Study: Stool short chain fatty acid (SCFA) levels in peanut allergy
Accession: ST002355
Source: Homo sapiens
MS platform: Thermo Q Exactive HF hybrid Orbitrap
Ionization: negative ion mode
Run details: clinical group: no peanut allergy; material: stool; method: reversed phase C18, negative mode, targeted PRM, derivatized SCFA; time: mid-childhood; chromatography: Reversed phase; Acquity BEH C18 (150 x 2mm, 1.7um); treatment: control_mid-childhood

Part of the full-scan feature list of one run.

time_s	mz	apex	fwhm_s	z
365	231.8627	6.9e3	6	-
365	329.1062	6.9e3	9	-
365	269.0487	7.6e3	5	-
365	259.8159	7.4e3	7	-
365	200.9972	6.5e3	3	-
366	194.9362	7.6e3	2	-
366	368.9190	7.4e3	13	-
366	306.8771	6.7e3	3	-
366	216.8886	6.5e3	2	-
366	159.1015	8.5e3	45	-
366	301.9406	6.9e3	2	-
366	187.9105	6.8e3	8	-
366	226.9001	6.5e3	4	-
366	153.9956	1.8e4	3	-
366	174.9144	1.6e4	11	-
366	384.8623	7.5e3	19	-
366	317.9217	7.5e3	10	-
366	321.9422	6.7e3	5	-
366	263.8891	1.0e4	62	-
367	274.9600	6.4e3	3	-
367	416.1421	1.3e4	2	-
367	389.1231	1.3e4	2	-
367	261.1341	1.2e4	28	-
367	219.8448	8.0e3	24	-
367	252.0986	7.0e3	2	-
368	219.8620	1.1e4	57	-
368	191.9305	6.9e3	4	-
368	373.1324	7.7e3	11	-
368	319.8888	7.7e3	11	-
368	213.0762	7.3e3	6	-
368	462.8787	7.3e3	7	-
368	444.8908	6.8e3	3	-
368	189.8698	1.1e4	56	-
369	245.1026	1.6e4	52	-
369	426.8478	7.6e3	6	-
369	222.9188	7.0e3	11	-
369	366.8745	8.1e3	23	-
369	242.8739	6.5e3	2	-
369	197.0809	6.4e3	2	-
370	203.0917	7.5e3	2	-
370	369.8606	6.5e3	10	-
370	313.8802	6.4e3	7	-
370	406.0912	1.4e4	3	-
370	295.8814	8.1e3	32	-
370	168.9476	7.6e3	3	-
370	151.0389	7.6e3	14	-
370	231.8627	7.4e3	4	-
370	373.9047	7.2e3	3	-
370	217.0711	6.5e3	9	-
370	180.9298	1.3e4	4	-
370	279.9543	9.7e3	11	-
370	301.9053	7.4e3	6	-
370	187.8879	7.2e3	8	-
370	344.1095	1.2e4	3	-
370	384.1093	1.2e4	2	-
370	389.1012	9.2e3	2	-
370	432.8648	6.8e3	6	-
371	186.9113	7.8e3	4	-
371	423.0073	7.3e3	2	-
371	201.1124	7.6e3	9	-
371	215.0667	6.9e3	17	-
371	241.1017	1.1e4	3	-
371	268.9204	7.1e3	23	-
372	244.9598	1.1e4	56	-
372	209.9182	7.0e3	8	-
372	215.0091	2.5e4	1	-
372	163.9403	7.6e3	9	-
372	238.8705	7.4e3	8	-
372	175.0601	7.3e3	12	-
372	152.9243	7.1e3	3	-
372	267.9234	6.7e3	4	-
372	373.1687	6.6e3	17	-
373	170.8322	1.4e4	37	-
373	168.8352	9.4e3	39	-
373	165.9296	9.3e3	61	-
373	177.9046	8.4e3	11	-
373	311.0817	7.0e3	2	-
373	383.8511	6.6e3	8	-
373	318.8746	1.0e4	63	-
373	197.8071	8.9e3	5	-
373	242.8740	7.6e3	2	-
373	239.0920	9.7e3	40	-
373	437.8481	9.3e3	30	-
373	273.1342	7.2e3	4	-
373	352.9118	7.2e3	10	-
373	301.1289	6.4e3	3	-
373	215.0667	8.1e3	1	-
373	188.8867	7.2e3	26	-
373	297.0798	7.1e3	11	-
373	163.0390	6.7e3	3	-
374	237.9556	8.6e3	25	-
374	186.1126	6.7e3	17	-
374	355.9561	1.9e4	3	-
374	298.8870	1.8e4	137	-
374	325.0551	1.4e4	3	-
374	156.0655	7.6e3	20	-
374	452.8716	6.9e3	8	-
374	213.0373	6.5e3	9	-
374	155.8730	8.7e3	11	-
374	350.9233	6.7e3	6	-
375	426.8478	8.5e3	7	-
375	220.9233	7.4e3	5	-
375	159.9641	7.1e3	5	-
375	362.8740	1.3e4	14	-
375	244.9849	6.9e3	7	-
375	164.8351	6.4e3	4	-
375	261.8506	8.0e3	5	-
375	172.8669	7.8e3	12	-
375	366.9304	7.7e3	6	-
375	198.9218	7.1e3	7	-
376	343.1217	8.3e3	14	-
376	470.8857	7.7e3	10	-
376	222.9188	7.2e3	5	-
376	260.0712	6.7e3	4	-
376	192.0657	6.5e3	2	-
376	207.0114	6.8e3	13	-
376	219.9494	6.6e3	3	-
377	322.1517	1.7e4	2	-
377	180.9295	1.2e4	10	-
377	373.1324	7.4e3	11	-
377	168.9477	6.7e3	3	-
377	265.8506	2.4e4	65	-
377	373.9048	7.9e3	4	-
377	244.9391	7.2e3	14	-
377	324.9422	6.8e3	12	-
377	464.8687	6.6e3	4	-
377	245.8926	6.5e3	3	-
377	278.1143	9.6e3	3	-
377	291.1095	7.5e3	4	-
377	318.9518	6.5e3	2	-
377	294.1285	1.9e4	3	-
378	320.1175	1.9e4	3	-
378	344.1095	1.5e4	3	-
378	306.8583	6.4e3	7	-
378	347.1496	6.4e3	1	-
378	174.9141	1.7e4	6	-
378	200.9972	7.9e3	11	-
378	235.8622	7.6e3	16	-
378	261.0354	7.1e3	8	-
378	352.8729	6.7e3	10	-
378	204.9659	6.7e3	8	-
379	287.0783	2.4e4	2	-
379	237.8971	9.9e3	56	-
379	369.8607	7.0e3	5	-
379	231.8627	8.0e3	3	-
379	242.8744	7.6e3	2	-
379	432.8649	7.5e3	6	-
379	430.9279	6.9e3	5	-
379	350.0739	6.8e3	2	-
379	390.8740	7.2e3	5	-
379	282.9494	6.7e3	8	-
379	168.9476	7.0e3	2	-
379	424.9112	6.6e3	14	-
379	152.8825	6.6e3	2	-
380	318.0494	1.2e4	3	-
380	151.0389	6.6e3	19	-
380	345.0684	2.7e4	2	-
380	350.0603	2.0e4	3	-
380	208.0356	1.5e4	3	-
380	259.1184	6.8e3	2	-
380	217.0711	6.4e3	8	-
380	342.1050	6.6e3	1	-
380	239.0532	2.0e4	62	-
380	279.1095	2.0e4	3	-
380	263.1497	1.0e4	41	-
380	318.9518	6.7e3	5	-
381	345.8638	8.7e3	8	-
381	291.8743	6.6e3	11	-
381	157.0859	6.5e3	6	-
381	174.0843	8.3e3	12	-
381	308.9116	6.5e3	3	-
382	444.8908	7.4e3	12	-
382	373.9048	8.1e3	9	-
383	266.0780	1.4e4	3	-
383	273.1342	8.5e3	36	-
383	159.8927	8.3e3	36	-
383	234.1575	6.4e3	2	-
383	243.9556	1.1e4	64	-
383	301.1290	7.7e3	5	-
383	215.0667	7.3e3	18	-
383	388.8736	6.5e3	2	-
383	286.0833	8.2e3	12	-
383	385.9386	7.8e3	44	-
383	384.8624	6.7e3	4	-
384	180.9299	1.2e4	7	-
384	269.0851	1.1e4	30	-
384	299.0955	8.6e3	23	-
384	172.8292	7.4e3	21	-
384	300.0115	2.4e4	3	-
384	168.9473	7.4e3	5	-
384	192.9703	7.1e3	2	-
384	159.9642	7.0e3	6	-
384	222.9189	6.6e3	6	-
384	319.8889	8.0e3	9	-
384	155.1430	7.1e3	8	-
385	265.9102	8.4e3	36	-
385	331.0812	7.4e3	2	-
385	306.8771	6.3e3	3	-
385	259.9091	6.7e3	7	-
385	279.9543	6.7e3	20	-
